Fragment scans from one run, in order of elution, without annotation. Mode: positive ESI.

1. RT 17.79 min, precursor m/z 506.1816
strong (>30%): 218.045 240.027
medium (5-30%): 311.125
weak (<5%): 142.938

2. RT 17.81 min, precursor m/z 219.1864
strong (>30%): 219.187
weak (<5%): 201.164 159.117 94.065 161.132 137.071 173.133 145.101 175.148 95.085 119.085 201.127 121.101 177.127 141.000 133.101 163.112 107.085

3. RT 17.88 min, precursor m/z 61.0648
strong (>30%): 61.065
medium (5-30%): 61.040
weak (<5%): 61.087

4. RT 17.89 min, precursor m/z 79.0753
strong (>30%): 63.998 61.011
medium (5-30%): 62.019
weak (<5%): 62.990

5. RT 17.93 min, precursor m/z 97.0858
strong (>30%): 69.045 79.054 55.018 69.070 55.054 67.054

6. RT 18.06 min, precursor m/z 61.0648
strong (>30%): 61.065
medium (5-30%): 61.040
weak (<5%): 61.087

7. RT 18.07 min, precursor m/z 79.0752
strong (>30%): 63.998 61.011
medium (5-30%): 62.019
weak (<5%): 62.990 69.931 72.094 52.983

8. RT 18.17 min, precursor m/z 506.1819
strong (>30%): 218.045 240.027
medium (5-30%): 311.125
weak (<5%): 142.938

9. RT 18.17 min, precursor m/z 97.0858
strong (>30%): 55.054 69.070 79.054 69.045
medium (5-30%): 67.055

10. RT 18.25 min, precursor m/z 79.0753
strong (>30%): 63.998 61.011
medium (5-30%): 62.019
weak (<5%): 62.990 74.084

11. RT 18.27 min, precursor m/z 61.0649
strong (>30%): 61.065
medium (5-30%): 61.040 61.084

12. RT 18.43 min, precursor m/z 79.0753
strong (>30%): 63.998 61.011
weak (<5%): 62.019 62.990

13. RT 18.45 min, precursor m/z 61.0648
strong (>30%): 61.065
medium (5-30%): 61.040

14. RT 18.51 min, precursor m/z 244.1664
strong (>30%): 244.166
medium (5-30%): 121.065
weak (<5%): 184.114 89.059 165.090 202.130 214.167 188.114 57.070 169.911 124.138

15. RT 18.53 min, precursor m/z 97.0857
strong (>30%): 69.045 69.070 79.054 55.054 67.054 55.018 59.031

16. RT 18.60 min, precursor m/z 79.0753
strong (>30%): 63.998 61.011
medium (5-30%): 62.019
weak (<5%): 62.990 56.504 56.938 74.035

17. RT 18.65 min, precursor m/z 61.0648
strong (>30%): 61.065
medium (5-30%): 61.040 61.084

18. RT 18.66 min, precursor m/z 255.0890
strong (>30%): 241.037 225.043 227.022 223.063
medium (5-30%): 243.016 211.027 245.032 223.027
weak (<5%): 109.101 229.001 95.086 149.133 199.112 237.184 209.132 199.148 237.163 135.117

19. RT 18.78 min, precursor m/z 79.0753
strong (>30%): 63.998 61.011
medium (5-30%): 62.019
weak (<5%): 62.990 55.003 55.914 76.034

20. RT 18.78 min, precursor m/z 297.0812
strong (>30%): 283.030 150.063 149.060 167.070 281.050 168.074 107.049
medium (5-30%): 108.052 285.045 57.070 91.057 225.042 251.179 62.982 266.998 237.164 133.065
weak (<5%): 279.174

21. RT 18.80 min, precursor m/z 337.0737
strong (>30%): 337.074
medium (5-30%): 291.174 263.179 308.899 319.169
weak (<5%): 207.116 109.101 293.148 273.164 149.097 95.085 103.132 127.076 60.083 301.698 70.004 247.147 155.060

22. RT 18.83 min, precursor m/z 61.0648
strong (>30%): 61.065
medium (5-30%): 61.040
weak (<5%): 61.087

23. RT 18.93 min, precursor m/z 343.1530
strong (>30%): 240.232 163.075
medium (5-30%): 311.126 105.033 142.938
weak (<5%): 325.216 159.117 95.086 343.151 109.101 147.117 81.070 213.135 195.887 145.101 121.101 211.147 144.001

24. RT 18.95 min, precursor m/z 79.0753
strong (>30%): 63.998 61.011
medium (5-30%): 62.019
weak (<5%): 62.990 74.096 67.742

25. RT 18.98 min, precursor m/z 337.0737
strong (>30%): 337.074
medium (5-30%): 207.767 207.779 308.899 109.101 319.168
weak (<5%): 276.116 287.202 160.946 90.903 125.858 82.955 81.070 74.065

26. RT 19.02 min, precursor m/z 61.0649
strong (>30%): 61.065
medium (5-30%): 61.040 61.084

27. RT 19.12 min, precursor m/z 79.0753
strong (>30%): 63.998 61.011
medium (5-30%): 62.019
weak (<5%): 62.990

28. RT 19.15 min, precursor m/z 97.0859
strong (>30%): 69.045 67.054 69.070 79.054 55.054 84.042 55.018 66.940 51.003 70.897

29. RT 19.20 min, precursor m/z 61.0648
strong (>30%): 61.065
medium (5-30%): 61.040 61.084

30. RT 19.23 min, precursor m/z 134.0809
strong (>30%): 134.081
medium (5-30%): 116.070 86.060 57.034 104.070 56.050 79.054 79.992 56.073 93.913 58.005

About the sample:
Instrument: Q Exactive HF
Material: river surface water
Method: LC-HRMS Q Exactive HF, positive mode
Setting: river, Luxembourg monitoring
Extract: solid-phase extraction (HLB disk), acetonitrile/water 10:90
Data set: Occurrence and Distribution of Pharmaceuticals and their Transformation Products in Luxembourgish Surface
